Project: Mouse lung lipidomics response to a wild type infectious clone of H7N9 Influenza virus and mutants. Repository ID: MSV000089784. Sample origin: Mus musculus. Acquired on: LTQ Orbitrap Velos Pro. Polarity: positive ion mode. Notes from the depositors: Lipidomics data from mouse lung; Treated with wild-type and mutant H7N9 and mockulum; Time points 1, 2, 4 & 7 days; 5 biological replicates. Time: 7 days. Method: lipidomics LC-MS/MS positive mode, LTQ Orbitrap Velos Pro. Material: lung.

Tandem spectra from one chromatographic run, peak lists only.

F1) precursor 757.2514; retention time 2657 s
- Abundant (>33%): 183.990
- Less abundant (8-33%): 185.051	697.536	698.601	739.540
- Low abundance (<8%): 186.001	452.479	572.401	596.605	616.440	656.541	694.549	711.386	738.480

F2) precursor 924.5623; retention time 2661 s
- Abundant (>33%): 653.702	906.859
- Less abundant (8-33%): 345.301	522.425	538.392	588.409	625.516	652.710	664.754	682.709	781.608	864.805	866.840	907.765

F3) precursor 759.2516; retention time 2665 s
- Abundant (>33%): 184.081
- Less abundant (8-33%): 281.068	282.058	341.170	430.211	503.166	504.217	741.743
- Low abundance (<8%): 356.182	576.723	587.650	661.980	696.711	699.567

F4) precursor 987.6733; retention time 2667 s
- Abundant (>33%): 624.400	783.643	799.546
- Less abundant (8-33%): 219.118	362.125	564.366	579.421	628.722	743.563	767.597	787.536	828.540
- Low abundance (<8%): 686.574	929.706

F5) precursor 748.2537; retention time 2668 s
- Abundant (>33%): 184.015	431.145	433.060	671.069	685.191
- Less abundant (8-33%): 357.016	373.171	432.078	447.165	448.204	449.179	496.362	729.655	730.638

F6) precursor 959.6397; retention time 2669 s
- Abundant (>33%): 654.682	699.646	941.778
- Less abundant (8-33%): 286.972	309.263	575.634	614.609	653.747	730.768	771.859	860.471	883.722	895.971	927.837

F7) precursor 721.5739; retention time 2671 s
- Abundant (>33%): 184.072
- Less abundant (8-33%): 185.076	186.077
- Low abundance (<8%): 104.107	124.999

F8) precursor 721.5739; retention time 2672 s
- Abundant (>33%): 183.993
- Less abundant (8-33%): 184.967	185.949	703.578
- Low abundance (<8%): 672.230	686.209	702.676

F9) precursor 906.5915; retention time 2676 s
- Abundant (>33%): 355.089	429.149	848.706	888.718
- Less abundant (8-33%): 251.062	341.051	591.450	601.589	627.599	646.690	721.637	825.667	847.705	889.774

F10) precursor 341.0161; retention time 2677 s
- Abundant (>33%): 285.262	324.978
- Less abundant (8-33%): 109.130	123.069	281.221	322.348	323.226	326.080
- Low abundance (<8%): 111.105	137.051	151.164	165.151	299.277	324.013

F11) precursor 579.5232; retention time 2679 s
- Abundant (>33%): 239.260	240.242	265.268	266.263	267.318
- Less abundant (8-33%): 135.104	137.112	151.108	241.233	247.234	321.264	322.318	323.285	504.590

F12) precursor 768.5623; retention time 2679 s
- Abundant (>33%): 551.509
- Less abundant (8-33%): 183.990	627.610	709.441
- Low abundance (<8%): 552.410	585.517	599.655	626.846	687.665	710.457	722.660	723.612	750.571	751.533

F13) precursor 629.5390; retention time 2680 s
- Abundant (>33%): 341.355	342.349	343.322
- Low abundance (<8%): 203.146	204.171	269.197	270.208	271.311	287.305	340.391	344.254	345.290	396.349	611.371

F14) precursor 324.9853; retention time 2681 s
- Abundant (>33%): 307.220
- Less abundant (8-33%): 264.267	265.180	267.144	279.172	289.251	306.300
- Low abundance (<8%): 151.122	153.152	237.240	251.233	280.107	283.267	308.110

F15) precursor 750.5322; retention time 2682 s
- Abundant (>33%): 183.991	392.313	624.662	691.524	732.557
- Less abundant (8-33%): 359.223	364.293	433.086	496.472	578.631	609.542	673.038	687.382	705.675

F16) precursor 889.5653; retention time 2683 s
- Abundant (>33%): 628.627	629.647
- Less abundant (8-33%): 627.581	704.635	831.732	871.836
- Low abundance (<8%): 270.237	343.407	344.352	345.235	703.703	813.665	829.708	844.802

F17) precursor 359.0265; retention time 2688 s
- Abundant (>33%): 314.141	341.231
- Less abundant (8-33%): 295.256	296.224	299.155	313.178	317.186	340.229	342.209
- Low abundance (<8%): 191.092	298.313	315.124	315.951	323.164

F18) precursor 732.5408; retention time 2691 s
- Abundant (>33%): 183.980
- Less abundant (8-33%): 184.955	185.967

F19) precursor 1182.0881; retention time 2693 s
- Abundant (>33%): 601.168	673.187	701.072	1165.108
- Less abundant (8-33%): 573.162	1163.639
- Low abundance (<8%): 701.921	702.830	718.988	731.676	1024.620	1040.167	1057.771	1135.825

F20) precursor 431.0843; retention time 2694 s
- Abundant (>33%): 342.010	342.995
- Less abundant (8-33%): 341.028
- Low abundance (<8%): 318.941	320.954	343.857	360.015	361.071

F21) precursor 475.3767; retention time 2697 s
- Abundant (>33%): 99.076	141.042	155.048	169.183	289.057	303.042	307.131	317.173	321.242	335.201
- Less abundant (8-33%): 85.098	113.027	419.303	457.370

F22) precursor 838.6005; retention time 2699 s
- Abundant (>33%): 653.592
- Less abundant (8-33%): 652.670	697.540
- Low abundance (<8%): 568.346	651.608	780.579	806.689	820.612

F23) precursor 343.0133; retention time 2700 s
- Abundant (>33%): 325.702	327.034
- Less abundant (8-33%): 231.149	243.147	286.336	297.290	298.362	328.076
- Low abundance (<8%): 227.204	269.332	280.258	285.283	287.176	324.286

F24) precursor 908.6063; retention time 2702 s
- Abundant (>33%): 603.600
- Less abundant (8-33%): 651.676	807.653
- Low abundance (<8%): 257.988	287.020	593.623	604.384	635.543	648.569	723.735	850.789	863.463	876.632	890.547

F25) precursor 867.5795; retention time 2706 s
- Abundant (>33%): 603.487	604.549	607.653	682.735	849.653
- Less abundant (8-33%): 623.641	681.683	793.732	804.593	808.644	809.807	819.385	833.540	850.780

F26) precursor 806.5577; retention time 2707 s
- Abundant (>33%): 184.006
- Less abundant (8-33%): 184.979	389.303	418.334	788.598
- Low abundance (<8%): 186.027	621.554	634.614	665.589	719.580	746.703	747.542	787.933

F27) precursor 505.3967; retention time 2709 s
- Abundant (>33%): 460.412	487.290	488.243
- Less abundant (8-33%): 281.122	333.324	401.242	415.065	417.451	447.362	463.411	470.328	489.171
- Low abundance (<8%): 346.920	408.379

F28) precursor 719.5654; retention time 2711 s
- Abundant (>33%): 184.024
- Less abundant (8-33%): 184.991	702.644
- Low abundance (<8%): 701.805

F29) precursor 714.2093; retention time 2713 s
- Abundant (>33%): 355.053	371.052	655.468
- Less abundant (8-33%): 696.602
- Low abundance (<8%): 184.111	266.990	371.684	372.974	531.565	615.858	616.588	654.533	669.377	695.992

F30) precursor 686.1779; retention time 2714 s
- Abundant (>33%): 285.008	355.068
- Less abundant (8-33%): 184.073	223.062	225.042	281.050	299.060	357.067	359.027	361.027
- Low abundance (<8%): 149.045	341.018	343.015	429.087

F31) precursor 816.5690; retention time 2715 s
- Abundant (>33%): 631.612
- Less abundant (8-33%): 183.981	630.673	647.588	798.706
- Low abundance (<8%): 546.499	599.579	629.628	632.270	675.659	757.543	758.670	798.030	799.727

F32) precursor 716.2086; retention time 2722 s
- Abundant (>33%): 184.008
- Less abundant (8-33%): 355.041	357.108	371.124	373.087	429.213	547.539
- Low abundance (<8%): 184.968	356.051	372.137	656.621	681.257	697.664	698.676

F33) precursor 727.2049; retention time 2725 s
- Abundant (>33%): 667.474	681.526	682.543
- Less abundant (8-33%): 183.983	339.224	398.295	543.555	668.484
- Low abundance (<8%): 544.587	548.483	629.696	664.566	708.787	709.713

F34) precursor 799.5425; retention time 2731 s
- Abundant (>33%): 184.072	195.002	222.012
- Less abundant (8-33%): 120.966	196.006	197.006	341.303	604.536	605.540
- Low abundance (<8%): 95.085	185.076	223.016	578.521	627.518

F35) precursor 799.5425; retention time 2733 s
- Abundant (>33%): 627.589
- Less abundant (8-33%): 604.589	614.588	628.640
- Low abundance (<8%): 195.018	221.990	341.333	343.325	603.648	605.635	626.689	698.454	740.631	781.682

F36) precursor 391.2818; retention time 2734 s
- Abundant (>33%): 113.098	148.954	279.123
- Less abundant (8-33%): 71.099	166.984	260.964
- Low abundance (<8%): 141.071	233.070	265.037	328.251	346.293	363.156	373.337	374.212

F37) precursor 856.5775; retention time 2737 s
- Abundant (>33%): 183.998	671.588
- Less abundant (8-33%): 769.560
- Low abundance (<8%): 184.849	526.382	544.422	552.450	570.563	577.637	628.653	797.767	798.713	838.376	839.024

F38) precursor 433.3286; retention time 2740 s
- Abundant (>33%): 127.056	141.088	275.143	289.125	320.944
- Less abundant (8-33%): 85.117	99.100	149.027	293.158	307.211	322.927	415.446
- Low abundance (<8%): 274.244	288.067

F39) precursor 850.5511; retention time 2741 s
- Abundant (>33%): 651.588	665.572	832.622
- Less abundant (8-33%): 183.979	603.672	763.539	791.545
- Low abundance (<8%): 341.407	367.382	577.546	579.566	749.585	805.684	833.586

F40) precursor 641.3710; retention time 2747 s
- Abundant (>33%): 194.996	623.508
- Less abundant (8-33%): 355.412	560.380	577.791	583.681	595.569	596.586	624.635	632.822
- Low abundance (<8%): 385.342	550.709	578.611	605.457

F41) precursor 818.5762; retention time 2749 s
- Abundant (>33%): 633.629
- Less abundant (8-33%): 183.942	759.559	800.643
- Low abundance (<8%): 198.866	516.411	548.392	632.935	635.453	677.603	758.517	760.565	775.564	801.721

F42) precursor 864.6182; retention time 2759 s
- Abundant (>33%): 679.629	806.673	846.784
- Less abundant (8-33%): 184.038	520.638	521.613	522.618	568.492	779.537	847.800
- Low abundance (<8%): 702.707	801.238	804.785	805.850

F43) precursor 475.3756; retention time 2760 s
- Abundant (>33%): 99.104	141.029	155.112	169.106	289.144	303.095	307.189	317.238
- Less abundant (8-33%): 85.117	148.976	321.285	335.189	419.351	457.432

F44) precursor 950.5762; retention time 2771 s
- Abundant (>33%): 694.348	740.785	804.617	886.572	890.720	892.707	893.455	932.717
- Less abundant (8-33%): 619.511	690.651	698.716	762.468	848.809	933.779

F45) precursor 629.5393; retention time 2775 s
- Abundant (>33%): 341.318	342.302	343.281
- Less abundant (8-33%): 345.277	629.548
- Low abundance (<8%): 203.132	267.189	269.196	270.209	271.215	289.157	347.245	555.652	611.514

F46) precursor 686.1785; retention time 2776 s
- Abundant (>33%): 223.063	281.050	299.061	355.069
- Less abundant (8-33%): 225.042	285.009	359.027	429.087
- Low abundance (<8%): 149.044	184.073	266.998	297.082	341.016	371.100

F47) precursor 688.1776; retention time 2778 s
- Abundant (>33%): 223.063	225.043	281.050	283.049	285.008	299.061	300.061	301.058	355.068	356.068	357.066
- Less abundant (8-33%): 184.072	282.050	287.005

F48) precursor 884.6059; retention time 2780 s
- Abundant (>33%): 884.602
- Less abundant (8-33%): 184.072
- Low abundance (<8%): 104.107	146.979	154.885	185.077	262.049	406.077	496.991	619.463	722.541	732.306	787.137

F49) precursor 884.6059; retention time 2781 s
- Abundant (>33%): 258.035	627.575	699.521	783.600	802.574
- Less abundant (8-33%): 184.013	262.069	722.730	797.569	852.714	865.890	866.613	867.688
- Low abundance (<8%): 786.602

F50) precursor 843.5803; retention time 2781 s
- Abundant (>33%): 184.073	193.037	221.067
- Less abundant (8-33%): 185.077	186.077	198.974
- Low abundance (<8%): 219.175	293.238	352.155	377.831	627.811	649.527	680.861	793.313

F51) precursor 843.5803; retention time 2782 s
- Abundant (>33%): 583.567	651.617	658.692	825.842
- Less abundant (8-33%): 184.045	198.966	220.991	602.471	657.683	671.772	719.528	756.513	780.484	784.626

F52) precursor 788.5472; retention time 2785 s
- Abundant (>33%): 184.072
- Less abundant (8-33%): 603.531	647.500
- Low abundance (<8%): 91.054	93.070	95.085	105.070	109.101	119.085	121.101	123.116	124.999	131.085	133.101

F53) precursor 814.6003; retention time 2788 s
- Abundant (>33%): 629.617	673.595
- Less abundant (8-33%): 628.656
- Low abundance (<8%): 184.038	544.377	627.629	630.265	716.637	755.427	756.604	782.616	796.641

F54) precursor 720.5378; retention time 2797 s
- Abundant (>33%): 183.990
- Less abundant (8-33%): 184.996	185.972	336.193	702.620
- Low abundance (<8%): 385.340	579.644	596.523

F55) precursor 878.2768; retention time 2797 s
- Abundant (>33%): 184.072
- Less abundant (8-33%): 305.976	355.069	695.497
- Low abundance (<8%): 93.052	93.070	125.989	146.981	148.040	342.375	390.786	425.964	772.797	796.243

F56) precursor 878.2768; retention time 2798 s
- Abundant (>33%): 355.053	815.147
- Less abundant (8-33%): 266.977	281.021	341.099	371.123	429.107	445.129	503.120	577.181	819.576
- Low abundance (<8%): 297.111	355.675	519.104

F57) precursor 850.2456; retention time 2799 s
- Abundant (>33%): 355.080	815.120
- Less abundant (8-33%): 221.928	281.039	340.991	371.085	429.091	445.105	503.101	577.157
- Low abundance (<8%): 519.200	650.438	748.534	832.697

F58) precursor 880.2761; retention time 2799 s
- Abundant (>33%): 281.065	355.055	356.080	357.088	429.095	793.674	817.174
- Less abundant (8-33%): 184.026	371.134	373.146	431.178	445.159	447.206	505.096

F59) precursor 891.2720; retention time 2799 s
- Abundant (>33%): 606.349	627.716	628.652	705.683	706.688	790.752	803.630	831.682	832.668	859.923	872.904	873.903
- Less abundant (8-33%): 805.647	809.650

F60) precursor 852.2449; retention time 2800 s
- Abundant (>33%): 355.107	817.271
- Less abundant (8-33%): 281.023	356.049	357.081	371.110	373.211	431.188	445.133	447.146	505.186	793.528	816.600
- Low abundance (<8%): 446.140

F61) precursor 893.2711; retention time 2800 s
- Abundant (>33%): 385.318	477.412	609.872	632.621	707.815	790.288	794.486	829.743	848.745	874.781	875.877
- Less abundant (8-33%): 808.429	811.957	861.884

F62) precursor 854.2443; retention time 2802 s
- Abundant (>33%): 819.122
- Less abundant (8-33%): 184.004	355.090	356.047	357.061	358.067	431.045	505.195	794.637	795.589
- Low abundance (<8%): 373.173	579.269	671.636	836.717

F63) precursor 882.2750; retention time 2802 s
- Abundant (>33%): 184.083	283.103	355.031	357.075	358.138	359.135	373.164	447.205	794.633	795.661	819.133
- Less abundant (8-33%): 356.071	448.237	505.216

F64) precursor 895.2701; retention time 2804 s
- Abundant (>33%): 635.716	651.588	709.652	710.708	813.766	835.696	836.602	861.740	876.880	877.664
- Less abundant (8-33%): 184.094	611.626	807.540	837.670

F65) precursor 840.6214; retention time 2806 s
- Abundant (>33%): 655.602
- Less abundant (8-33%): 183.985	781.511	782.609
- Low abundance (<8%): 207.008	305.976	570.425	633.477	653.631	654.642	656.507	657.548	699.652	822.638

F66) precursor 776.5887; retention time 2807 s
- Abundant (>33%): 635.564
- Less abundant (8-33%): 184.036	718.638	758.597
- Low abundance (<8%): 392.363	497.433	498.387	591.623	636.352	650.629	716.606	717.547	757.877	759.601

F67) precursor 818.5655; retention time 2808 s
- Abundant (>33%): 183.985
- Less abundant (8-33%): 633.628	759.584	800.673
- Low abundance (<8%): 400.417	418.350	508.469	550.399	635.546	760.580	782.704	786.714	799.826	801.673

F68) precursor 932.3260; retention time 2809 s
- Abundant (>33%): 286.952
- Less abundant (8-33%): 287.967	627.658	648.420	874.016	913.925	914.790
- Low abundance (<8%): 348.329	349.352	350.694	457.314	647.412	870.564	874.779

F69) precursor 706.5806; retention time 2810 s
- Abundant (>33%): 184.072
- Less abundant (8-33%): 185.076	186.077
- Low abundance (<8%): 124.999	187.080

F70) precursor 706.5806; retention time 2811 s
- Abundant (>33%): 183.974
- Less abundant (8-33%): 184.986	185.964	688.622
- Low abundance (<8%): 186.962

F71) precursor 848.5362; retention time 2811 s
- Abundant (>33%): 221.976	649.560	747.556
- Less abundant (8-33%): 604.596	627.623
- Low abundance (<8%): 222.787	564.334	603.604	650.564	653.613	748.538	816.606	830.194	830.914

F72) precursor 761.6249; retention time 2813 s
- Abundant (>33%): 183.992	620.508	718.516
- Less abundant (8-33%): 185.000	576.638	702.523	743.577
- Low abundance (<8%): 185.970	505.230	589.641	590.620	635.602	637.613	717.434

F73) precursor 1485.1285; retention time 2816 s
- Abundant (>33%): 703.638	782.638	965.719
- Less abundant (8-33%): 781.795	796.639	964.907
- Low abundance (<8%): 685.612	704.630	705.674	717.721	780.624	885.758	963.644	966.669

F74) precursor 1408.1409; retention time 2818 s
- Abundant (>33%): 703.655	704.634	705.650	887.720	888.714
- Less abundant (8-33%): 886.700
- Low abundance (<8%): 685.664	686.683	687.696	717.824	718.692	719.767	807.866	889.680

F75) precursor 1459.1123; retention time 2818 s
- Abundant (>33%): 703.663	704.590	756.621	757.586	939.688	940.643
- Less abundant (8-33%): 770.613	771.632
- Low abundance (<8%): 717.639	718.617	730.670	860.843	887.734	1401.139

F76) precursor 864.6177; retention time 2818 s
- Abundant (>33%): 184.073
- Less abundant (8-33%): 237.986	806.503
- Low abundance (<8%): 95.043	207.997	251.831	281.145	382.967	524.276	769.297

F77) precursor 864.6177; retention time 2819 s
- Abundant (>33%): 679.587	806.616	846.645
- Less abundant (8-33%): 665.652	723.646	763.527	805.720
- Low abundance (<8%): 184.031	238.021	540.547	611.634	625.687	779.769	847.496

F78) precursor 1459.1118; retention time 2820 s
- Abundant (>33%): 703.594	756.565	939.645
- Less abundant (8-33%): 770.678
- Low abundance (<8%): 685.507	704.498	717.736	757.392	859.812	880.668	886.724	940.789	1400.273

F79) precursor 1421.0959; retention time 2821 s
- Abundant (>33%): 703.652	718.601	901.703
- Less abundant (8-33%): 732.624
- Low abundance (<8%): 685.652	717.798	719.245	821.807	842.603	886.805	901.074	902.522	903.166	1362.224

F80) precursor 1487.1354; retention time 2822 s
- Abundant (>33%): 704.614	782.596	783.620	784.633	965.730	966.696	967.693
- Less abundant (8-33%): 703.612	705.578	730.653	731.611	757.700	797.736
- Low abundance (<8%): 756.685

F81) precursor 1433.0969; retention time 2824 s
- Abundant (>33%): 703.626	730.646	913.653
- Less abundant (8-33%): 744.615
- Low abundance (<8%): 685.622	704.599	717.661	729.716	731.684	854.771	886.843	1081.654	1173.229	1374.278

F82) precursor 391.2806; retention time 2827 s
- Abundant (>33%): 113.067	148.973	279.137
- Less abundant (8-33%): 166.987	261.032	373.333
- Low abundance (<8%): 233.206	280.128	289.234	331.268	345.421	346.264	355.397	374.322

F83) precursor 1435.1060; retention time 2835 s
- Abundant (>33%): 703.625	704.617	705.606	730.593	731.609	732.584	913.698	914.694	915.651
- Less abundant (8-33%): 745.665	746.711
- Low abundance (<8%): 718.620	744.644	916.387

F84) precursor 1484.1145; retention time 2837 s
- Abundant (>33%): 703.622	704.625	780.636	781.629	963.670	964.689
- Less abundant (8-33%): 795.680
- Low abundance (<8%): 717.664	718.745	779.986	794.627	884.845	965.595	1425.294

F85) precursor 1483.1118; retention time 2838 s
- Abundant (>33%): 703.625	780.609	963.658
- Less abundant (8-33%): 794.634
- Low abundance (<8%): 685.695	704.660	717.733	726.689	781.686	883.782	886.774	904.648	964.623	1424.278

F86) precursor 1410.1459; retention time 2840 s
- Abundant (>33%): 703.618	704.664	705.646	706.611	707.612	888.717	889.701	890.687
- Less abundant (8-33%): 887.713
- Low abundance (<8%): 718.641	719.672	720.635	721.565	886.814

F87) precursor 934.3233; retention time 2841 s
- Abundant (>33%): 624.659	625.597	629.670	874.732	878.635	898.992	916.939
- Less abundant (8-33%): 281.284	513.334	673.630	674.866	751.792	871.905	875.782

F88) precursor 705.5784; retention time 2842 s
- Abundant (>33%): 184.072
- Less abundant (8-33%): 185.076	186.077
- Low abundance (<8%): 104.107	124.999

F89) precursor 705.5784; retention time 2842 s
- Abundant (>33%): 183.991
- Less abundant (8-33%): 184.997	185.997	687.598

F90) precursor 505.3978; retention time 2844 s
- Abundant (>33%): 487.371
- Less abundant (8-33%): 184.015	460.337	461.270	469.237	488.339
- Low abundance (<8%): 445.329	446.301	447.380	451.426	459.367	470.306	486.379	489.109

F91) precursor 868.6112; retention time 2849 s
- Abundant (>33%): 258.159	611.711	683.605	850.725
- Less abundant (8-33%): 564.321	584.251	627.763	701.566	767.728	770.696	781.526	809.577	832.734	849.722
